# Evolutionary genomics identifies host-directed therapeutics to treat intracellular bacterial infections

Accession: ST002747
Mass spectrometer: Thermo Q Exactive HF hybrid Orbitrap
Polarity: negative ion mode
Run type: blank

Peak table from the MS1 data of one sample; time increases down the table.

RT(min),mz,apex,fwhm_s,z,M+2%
8.08,132.9962,1.0e5,3,-,-
8.08,291.0074,8.6e4,20,-,-
8.08,238.0528,7.8e4,3,-,-
8.08,246.9978,6.6e4,2,-,-
8.08,87.9253,6.6e4,4,-,-
8.08,191.9918,6.1e4,4,-,-
8.08,205.0717,6.0e4,5,-,-
8.08,375.1123,4.8e4,3,-,-
8.08,200.9929,4.8e4,2,-,-
8.08,159.0662,4.7e4,5,-,-
8.09,165.0225,4.2e5,4,-,-
8.09,324.0537,3.7e5,3,1,14
8.09,122.9755,1.8e5,3,-,-
8.09,188.0837,1.7e5,4,-,-
8.09,231.8634,1.3e5,8,-,-
8.09,382.9197,1.2e5,6,-,-
8.09,192.9996,1.2e5,6,-,-
8.09,167.0160,1.1e5,3,-,-
8.09,112.9882,8.5e4,3,-,-
8.09,283.0509,8.0e4,5,-,-
8.09,293.1760,7.0e4,5,-,-
8.09,370.1150,6.4e4,3,-,-
8.09,216.9321,6.3e4,3,-,-
8.09,262.1399,5.9e4,2,-,-
8.09,122.9898,5.0e4,6,-,-
8.09,235.9923,4.8e4,4,-,-
8.09,282.0427,5.0e5,4,-,-
8.09,285.0509,3.3e5,6,-,-
8.09,94.9806,3.3e5,4,-,-
8.09,190.9840,2.9e5,6,-,-
8.09,293.0926,2.0e5,3,-,-
8.09,168.9809,1.5e5,3,-,-
8.09,212.9894,1.4e5,5,-,-
8.09,147.0490,1.2e5,6,-,-
8.09,149.0586,9.2e4,5,-,-
8.09,328.1039,8.7e4,4,-,-
8.09,174.9817,6.5e4,4,-,-
8.09,149.0454,6.4e4,5,-,-
8.09,341.0044,6.2e4,11,-,-
8.09,119.0169,6.0e4,5,-,-
8.09,104.9538,5.9e4,31,-,-
8.09,161.0455,5.1e4,7,-,-
8.09,191.0139,4.7e4,7,-,-
8.10,99.9258,3.6e5,8,-,-
8.10,374.1094,3.4e5,3,-,-
8.10,253.1504,3.0e5,3,-,-
8.10,191.0197,3.0e5,5,-,-
8.10,96.9696,2.3e5,32,-,-
8.10,234.9941,2.2e5,6,-,-
8.10,235.9818,9.6e4,5,-,-
8.10,72.9931,8.6e4,6,-,-
8.10,564.9560,7.8e4,5,-,-
8.10,103.9202,7.3e4,4,-,-
8.10,166.9836,6.8e4,5,-,-
8.10,355.0341,6.7e4,6,-,-
8.10,118.9267,6.6e4,6,-,-
8.10,252.1441,5.7e4,2,-,-
8.10,543.0296,4.7e4,6,-,-
8.11,94.9950,3.2e5,6,-,-
8.11,142.9817,8.9e4,30,-,-
8.11,134.0471,7.5e4,9,-,-
8.11,285.9643,6.2e4,6,-,-
8.11,130.9573,6.0e4,6,-,-
8.11,191.0561,5.6e4,6,-,-
8.11,264.9444,5.4e4,5,-,-
8.11,329.0515,5.3e4,4,-,-
8.11,68.9957,3.2e5,66,-,-
8.11,96.9601,2.8e5,3,-,-
8.11,135.0298,2.4e5,6,-,-
8.11,249.9423,1.7e5,4,-,-
8.11,127.0012,1.7e5,6,-,-
8.11,112.9638,1.1e5,8,-,-
8.11,176.9979,1.1e5,10,-,-
8.11,179.0561,1.1e5,7,-,-
8.11,159.0074,8.5e4,7,-,-
8.11,130.9925,8.2e4,43,-,-
8.11,138.9875,7.7e4,2,-,-
8.11,177.0404,7.3e4,7,-,-
8.11,147.0298,6.7e4,6,-,-
8.11,103.0037,6.3e4,6,-,-
8.11,355.0203,6.0e4,9,-,-
8.11,163.0248,5.9e4,5,-,-
8.11,244.9851,5.8e4,10,-,-
8.11,305.0231,5.0e4,6,-,-
8.11,301.0117,4.8e4,6,-,-
8.12,233.9299,4.9e5,7,1,-
8.12,186.9338,3.1e5,7,-,-
8.12,299.9191,3.0e5,33,-,-
8.12,180.8996,2.8e5,40,-,-
8.12,188.9416,2.6e5,7,1,-
8.12,144.9917,2.3e5,17,-,-
8.12,157.9311,1.5e5,7,-,-
8.12,269.9696,1.3e5,6,-,-
8.12,209.0042,1.1e5,10,-,-
8.12,316.9478,1.1e5,7,-,-
8.12,142.9437,1.1e5,5,-,-
8.12,114.9340,1.1e5,26,-,-
8.12,259.0010,1.1e5,20,-,-
8.12,182.8965,9.1e4,39,-,-
8.12,203.9366,8.0e4,6,-,-
8.12,351.0380,7.6e4,6,-,-
8.12,174.9559,7.1e4,11,-,-
8.12,143.9520,6.9e4,4,-,-
8.12,189.9402,6.7e4,6,-,-
8.12,273.0168,6.0e4,7,-,-
8.12,362.8756,5.9e4,7,-,-
8.12,98.9392,5.3e4,6,-,-
8.12,390.8706,5.1e4,8,-,-
8.12,224.9654,5.0e4,5,-,-
8.13,117.9286,2.5e5,28,-,-
8.13,185.9473,1.5e5,7,-,-
8.13,241.0105,1.0e5,11,-,-
8.13,226.9948,8.7e4,27,-,-
8.13,223.0199,7.9e4,6,-,-
8.13,235.9536,7.4e4,6,-,-
8.13,323.0137,6.1e4,23,-,-
8.13,421.0263,5.7e4,6,-,-
8.13,276.9918,5.1e4,48,-,-
8.13,257.9191,5.1e4,9,-,-
8.13,238.8700,4.8e4,12,-,-
8.14,90.9880,2.5e5,4,-,-
8.14,267.9529,7.0e4,8,-,-
8.14,88.0040,6.1e4,51,-,-
8.14,118.9268,5.6e4,11,-,-
8.15,274.8909,4.8e4,11,-,-
8.16,273.8912,2.2e5,11,-,-
8.16,129.9363,9.9e4,39,-,-
8.16,164.9570,7.5e4,31,-,-
8.16,207.0446,4.7e4,4,-,-
8.16,202.9974,2.6e5,4,-,-
8.18,128.0353,1.1e5,3,-,-
8.19,112.9882,8.1e4,2,-,-
8.19,116.9209,5.7e4,27,-,-
8.19,183.0858,6.7e4,3,-,-
8.20,90.9877,2.0e5,2,-,-
8.22,140.9860,1.4e5,2,-,-
8.22,231.9973,5.6e4,3,-,-
8.23,134.8651,2.4e5,23,-,-
8.23,171.9944,7.3e4,5,-,-
8.24,112.9644,8.0e4,3,-,-
8.24,231.8693,5.1e4,3,-,-
8.25,87.0088,3.7e5,7,-,-
8.26,193.0652,5.1e5,2,1,5
8.26,386.8414,1.7e5,23,-,-
8.26,113.0079,8.3e4,4,-,-
8.26,325.8623,6.4e4,23,-,-
8.26,261.0528,5.8e4,2,-,-
8.27,118.0509,2.0e5,3,-,-
8.27,140.9860,1.5e5,9,-,-
8.27,136.8631,1.1e5,24,-,-
8.27,208.1433,8.3e4,3,-,-
8.27,186.0383,7.9e4,3,-,-
8.27,213.8797,1.1e5,25,-,-
8.27,185.0067,6.4e4,5,-,-
8.27,255.8222,6.3e4,8,-,-
8.29,94.9808,2.0e5,3,-,-
8.29,238.8955,5.2e4,3,-,-
8.30,317.8303,5.6e4,20,-,-
8.30,315.8334,8.4e4,20,-,-
8.30,340.8358,6.7e4,21,-,-
8.31,240.9109,8.7e4,22,-,-
8.31,177.9030,8.6e4,42,-,-
8.31,385.8738,5.4e4,20,-,-
8.31,184.9159,5.3e4,24,-,-
8.31,146.9235,5.0e4,21,-,-
8.33,285.9086,4.9e4,22,-,-
8.33,207.9186,1.3e5,24,-,-
8.33,112.9631,8.2e4,8,-,-
8.34,253.0864,1.6e5,3,-,-
8.34,113.0088,5.8e4,4,-,-
8.35,121.9440,5.4e4,24,-,-
8.36,367.9066,6.3e4,26,-,-
8.37,231.8663,5.0e4,6,-,-
8.37,191.9322,4.7e4,21,-,-
8.38,316.9092,5.5e4,24,-,-
8.38,231.9962,5.4e4,3,-,-
8.38,219.9550,1.9e5,3,-,-
8.38,119.9469,1.2e5,25,-,-
8.38,126.8809,6.1e4,13,-,-
8.40,192.9287,1.0e5,22,-,-
8.43,142.9816,6.7e4,11,-,-
8.44,377.0858,3.5e5,3,1,28
8.44,455.1023,2.7e5,3,1,-
8.44,341.1090,1.7e5,3,1,-
8.44,441.0341,1.0e5,2,-,-
8.44,523.0900,6.3e4,2,-,-
8.44,404.1048,4.7e5,2,1,5
8.45,140.9860,1.4e5,6,-,-
8.45,113.0081,8.0e4,4,-,-
8.46,160.8420,4.1e5,23,-,-
8.46,162.8391,3.8e5,24,-,-
8.46,170.8332,1.6e5,22,-,-
8.46,253.0865,1.4e5,3,-,-
8.46,339.8383,1.0e5,22,-,-
8.46,172.8301,7.6e4,21,-,-
8.46,257.8193,6.1e4,19,-,-
8.46,215.8768,4.7e4,25,-,-
8.47,197.9631,1.1e5,24,-,-
8.47,112.9880,8.1e4,2,-,-
8.47,128.0353,1.3e5,25,-,-
8.47,168.8362,1.1e5,21,-,-
8.48,408.8234,9.9e4,19,-,-
8.48,197.8898,6.9e4,21,-,-
8.48,260.9161,5.2e4,6,-,-
8.48,275.9060,5.1e4,23,-,-
8.49,129.9757,2.4e5,25,-,-
8.49,349.8672,1.1e5,24,-,-
8.49,214.8800,1.1e5,20,-,-
8.49,194.9242,5.0e4,20,-,-
8.49,472.8339,4.9e4,19,-,-
8.49,417.8548,4.8e4,20,-,-
8.51,187.8610,3.6e5,21,-,-
8.51,189.8580,2.1e5,21,-,-
8.52,90.9882,2.2e5,9,-,-
8.52,160.9355,4.7e4,31,-,-
8.53,173.9261,2.3e5,38,-,-
8.53,308.0638,1.8e5,3,-,-
8.53,453.9941,5.3e4,2,-,-
8.53,297.9617,5.1e4,2,-,-
8.53,376.0514,4.9e4,2,-,-
8.54,318.0192,4.8e5,3,1,9
8.54,445.1099,1.8e5,2,-,-
8.54,248.9218,1.7e5,3,-,-
8.54,257.0665,1.7e5,2,-,-
8.54,386.0067,1.7e5,2,1,14
8.54,230.0475,1.4e5,3,-,-
8.54,307.9904,9.7e4,2,-,-
8.54,239.0701,8.0e4,3,-,-
8.54,435.0810,7.7e4,2,-,-
8.54,513.0978,5.7e4,2,-,-
8.54,292.0482,5.5e4,2,-,-
8.54,312.0068,5.4e4,2,-,-
8.54,366.1606,5.3e4,2,-,-
8.54,427.0094,4.8e4,2,-,-
8.54,367.1671,3.0e5,2,-,-
8.54,345.1852,2.4e5,2,-,-
8.54,157.9311,1.0e5,3,-,-
8.54,435.1546,9.5e4,2,-,-
8.54,167.0574,8.6e4,2,-,-
8.54,208.0656,8.4e4,2,-,-
8.54,185.9472,7.6e4,11,-,-
8.54,221.9028,7.5e4,3,-,-
8.54,232.0445,5.6e4,2,-,-
8.54,346.0541,5.5e4,2,-,-
8.54,268.0769,5.4e4,2,-,-
8.55,359.0226,4.4e5,2,1,-
8.55,90.9872,2.4e5,8,-,-
8.55,423.1145,2.3e5,2,-,-
8.55,186.9339,1.8e5,6,-,-
8.55,231.8644,1.3e5,2,-,-
8.55,413.1591,1.1e5,2,-,-
8.55,413.0855,7.8e4,2,-,-
8.55,173.0881,4.7e4,2,-,-
8.56,345.1715,5.5e5,2,-,-
8.56,528.2097,1.6e5,3,-,-
8.56,133.0649,1.2e5,5,-,-
8.56,91.0073,9.3e4,3,-,-
8.56,286.0682,9.0e4,2,-,-
8.56,267.9528,5.6e4,11,-,-
8.56,290.0115,4.9e4,3,-,-
8.56,322.1826,1.2e5,3,-,-
8.56,217.0743,9.2e4,7,-,-
8.56,91.0069,9.0e4,6,-,-
8.56,161.0454,5.6e4,9,-,-
8.56,168.9813,5.2e4,3,-,-
8.57,106.1032,1.5e5,2,-,-
8.57,142.9440,8.8e4,4,-,-
8.57,231.8703,8.3e4,4,-,-
8.57,164.0354,4.9e4,2,-,-
8.57,171.0662,4.7e4,6,-,-
8.58,291.0213,2.7e5,6,-,-
8.58,264.0862,1.3e5,5,-,-
8.58,213.0889,3.5e5,7,-,-
8.58,496.2585,3.1e5,5,1,-
8.58,148.0807,3.0e5,4,-,-
8.58,505.2067,2.8e5,5,-,-
8.58,656.3067,2.5e5,5,1,-
8.58,679.2965,2.0e5,4,1,-
8.58,400.1120,1.2e5,4,-,-
8.58,678.2933,1.1e5,4,-,-
8.58,655.3005,1.0e5,3,-,-
8.58,495.2522,1.0e5,4,-,-
8.58,202.9974,9.2e4,9,-,-
8.58,355.1132,8.8e4,6,-,-
8.58,510.2093,8.4e4,4,-,-
8.58,504.2188,8.3e4,4,-,-
8.58,99.0088,6.4e4,16,-,-
8.58,564.2463,6.2e4,5,-,-
8.59,130.0700,4.0e5,4,-,-
8.59,133.0667,3.4e5,4,-,-
8.59,106.1033,2.7e5,2,-,-
8.59,250.0183,2.6e5,7,-,-
8.59,248.0701,1.7e5,5,-,-
8.59,206.0285,1.5e5,5,-,-
8.59,402.1217,1.3e5,5,-,-
8.59,299.1814,1.1e5,3,-,-
8.59,75.2989,1.1e5,3,-,-
8.59,270.0521,1.0e5,7,-,-
8.59,75.3002,7.8e4,3,-,-
8.59,112.0595,6.9e4,3,-,-
8.60,150.0839,3.9e5,3,-,-
8.60,185.0066,2.0e5,5,-,-
8.60,336.0206,1.1e5,6,-,-
8.60,128.0544,1.0e5,4,-,-
8.60,188.0180,1.0e5,5,-,-
8.60,101.9338,7.8e4,52,-,-
8.60,273.9948,7.8e4,5,-,-
8.60,156.0667,6.2e4,11,-,-
8.60,129.0193,6.1e4,8,-,-
8.60,74.0324,5.8e4,4,-,-
8.61,191.0197,5.5e5,7,-,-
8.61,442.1219,2.1e5,5,-,-
8.61,508.2149,1.9e5,5,-,-
8.61,339.1498,1.4e5,4,-,-
8.61,233.0156,1.3e5,6,-,-
8.61,335.0328,7.3e4,5,-,-
8.61,150.6126,7.2e4,4,-,-
8.61,149.5763,7.1e4,5,-,-
8.61,403.1196,8.9e4,5,-,-
8.61,390.1571,6.8e4,3,-,-
8.62,391.1633,3.6e5,4,1,-
8.62,574.2014,1.8e5,5,-,-
8.63,186.0698,2.8e5,7,-,-
8.63,208.0518,2.7e5,8,-,-
8.63,296.0236,1.7e5,3,-,-
8.63,210.0489,1.0e5,8,-,-
8.63,188.0669,9.1e4,7,-,-
8.63,115.9207,4.4e5,77,-,-
8.63,87.0088,4.2e5,32,-,-
8.63,391.0900,3.4e5,3,1,32
8.63,153.0003,2.6e5,3,-,-
8.63,117.9286,1.8e5,26,-,-
8.63,324.0586,1.1e5,6,-,-
8.63,381.1346,7.7e4,6,-,-
8.63,469.1062,7.0e4,3,-,-
8.63,418.1090,6.8e4,2,-,-
8.63,135.0299,6.1e4,4,-,-
8.63,290.0114,5.6e4,3,-,-
8.63,390.0834,5.5e4,6,-,-
8.64,229.9372,5.6e5,11,1,-
8.64,235.0708,4.8e5,3,-,-
8.64,463.1747,1.6e5,2,-,-
8.64,286.0682,1.2e5,5,-,-
8.64,531.1621,8.3e4,3,-,-
8.64,462.1676,7.9e4,2,-,-
8.64,219.0840,7.5e4,7,-,-
8.64,133.0142,6.5e4,8,-,-
8.64,405.0160,5.6e4,4,-,-
8.64,276.9919,5.6e4,7,-,-
8.65,358.0795,4.2e5,3,1,12
8.65,258.1546,1.9e5,3,-,-
8.65,279.1302,1.3e5,3,-,-
8.65,341.1215,1.2e5,5,-,-
8.65,249.9423,1.2e5,6,-,-
8.65,126.0308,1.0e5,10,-,-
8.65,426.0672,1.0e5,4,-,-
8.65,399.0830,6.9e4,3,-,-
8.65,357.0726,6.9e4,3,-,-
8.65,277.1179,6.1e4,3,-,-
8.65,126.9050,4.7e5,49,-,-
8.65,233.9299,3.0e5,11,-,-
8.65,348.1241,2.1e5,3,-,-
8.65,420.1355,1.5e5,3,-,-
8.65,223.1014,1.5e5,2,-,-
8.65,248.9823,1.2e5,3,-,-
8.65,312.0741,9.8e4,3,-,-
8.65,281.0194,8.2e4,4,-,-
8.65,244.9633,8.1e4,3,-,-
8.65,275.9660,8.0e4,4,-,-
8.65,73.0153,7.8e4,2,-,-
8.65,488.1230,7.3e4,3,-,-
8.65,103.0036,7.2e4,4,-,-
8.65,356.0440,6.8e4,3,-,-
8.65,142.9440,6.6e4,5,-,-
8.65,245.9876,6.6e4,3,-,-
8.65,350.0482,6.1e4,4,-,-
8.65,277.9630,6.0e4,4,-,-
8.65,118.9268,5.8e4,7,-,-
8.66,106.0478,5.5e5,3,-,-
8.66,293.9879,2.0e5,3,-,-
8.66,189.9766,1.9e5,3,-,-
8.66,268.0270,1.9e5,3,-,-
8.66,75.0310,1.7e5,3,-,-
8.66,188.9416,1.5e5,6,-,-
8.66,234.0787,1.3e5,3,-,-
8.66,191.0561,1.1e5,8,-,-
8.66,419.1281,7.4e4,3,-,-
8.66,162.9891,6.4e4,5,-,-
8.66,308.9981,5.9e4,16,-,-
8.66,203.9367,5.2e4,11,-,-
8.66,108.0511,5.1e4,3,-,-
8.67,315.0404,5.7e5,3,1,13
8.67,90.9881,2.5e5,5,-,-
8.67,269.0350,1.9e5,3,-,-
8.67,348.0507,1.9e5,3,-,-
8.67,165.0127,1.8e5,4,-,-
8.67,305.0850,1.6e5,3,-,-
8.67,383.0278,1.5e5,3,-,-
8.67,231.8685,1.3e5,3,-,-
8.67,377.0965,9.9e4,2,-,-
